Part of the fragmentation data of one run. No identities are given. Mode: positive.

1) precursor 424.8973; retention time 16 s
masses: [90.9768, 220.9352, 251.7351, 288.9226]
heights: [100, 75, 7, 37]

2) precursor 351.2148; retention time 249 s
masses: [97.0604, 123.0417, 139.0926, 178.2078, 178.8551, 193.1147, 233.1596, 277.1430, 321.2269, 351.2147]
heights: [6, 9, 7, 8, 7, 6, 8, 11, 8, 100]

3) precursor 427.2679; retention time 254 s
masses: [50.9181, 91.8653, 91.8703, 123.0413, 223.0956, 427.2686]
heights: [5, 14, 7, 7, 6, 100]

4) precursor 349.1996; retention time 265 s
masses: [54.9798, 55.0520, 73.1075, 74.0805, 113.1463, 126.9157, 155.8699, 240.2060, 331.1898, 349.1996]
heights: [7, 6, 7, 7, 8, 8, 7, 8, 8, 100]

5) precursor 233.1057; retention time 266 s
masses: [57.9453, 77.9695, 86.0967, 87.0946, 87.1000, 91.8687, 184.8186, 233.1048]
heights: [4, 5, 22, 4, 13, 7, 5, 100]

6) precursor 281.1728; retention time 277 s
masses: [80.0240, 165.0890, 184.0839, 207.1354, 281.1731]
heights: [21, 47, 24, 50, 100]

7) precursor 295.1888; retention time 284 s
masses: [53.0424, 62.9783, 90.9763, 123.0418, 127.0361, 172.8588, 207.1357, 237.1103, 277.1790, 295.1880]
heights: [5, 6, 9, 8, 10, 6, 15, 13, 8, 100]

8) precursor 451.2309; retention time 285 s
masses: [91.8646, 91.8692, 107.9133, 186.1992, 302.7122, 395.1678, 436.1304, 451.2294]
heights: [4, 10, 5, 5, 5, 11, 5, 100]

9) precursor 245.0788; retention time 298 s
masses: [70.0655, 113.9138, 120.0810, 245.0786]
heights: [13, 3, 17, 100]

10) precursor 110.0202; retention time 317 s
masses: [67.0546, 77.9990, 87.0042, 96.0094]
heights: [7, 17, 100, 8]

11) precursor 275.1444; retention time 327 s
masses: [91.8677, 238.1412, 256.2636, 275.1433]
heights: [36, 29, 37, 100]

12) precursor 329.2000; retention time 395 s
masses: [84.9600, 86.0207, 102.9703, 263.0078, 282.2017, 301.2057, 311.1880, 329.2005]
heights: [100, 6, 13, 7, 8, 10, 7, 46]

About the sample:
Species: Pseudomonas psychrophila
Acquired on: Q Exactive
Preparation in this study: Bacterial SPE extracts; C18 reversed-phase UHPLC, Thermo Q Exactive, positive polarity LC-MS/MS.
Method: C18 RP, positive, Q Exactive
Data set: Pseudomonas psychrophila strain JB418 W and M
Keywords: bacteria, cheese culture
MassIVE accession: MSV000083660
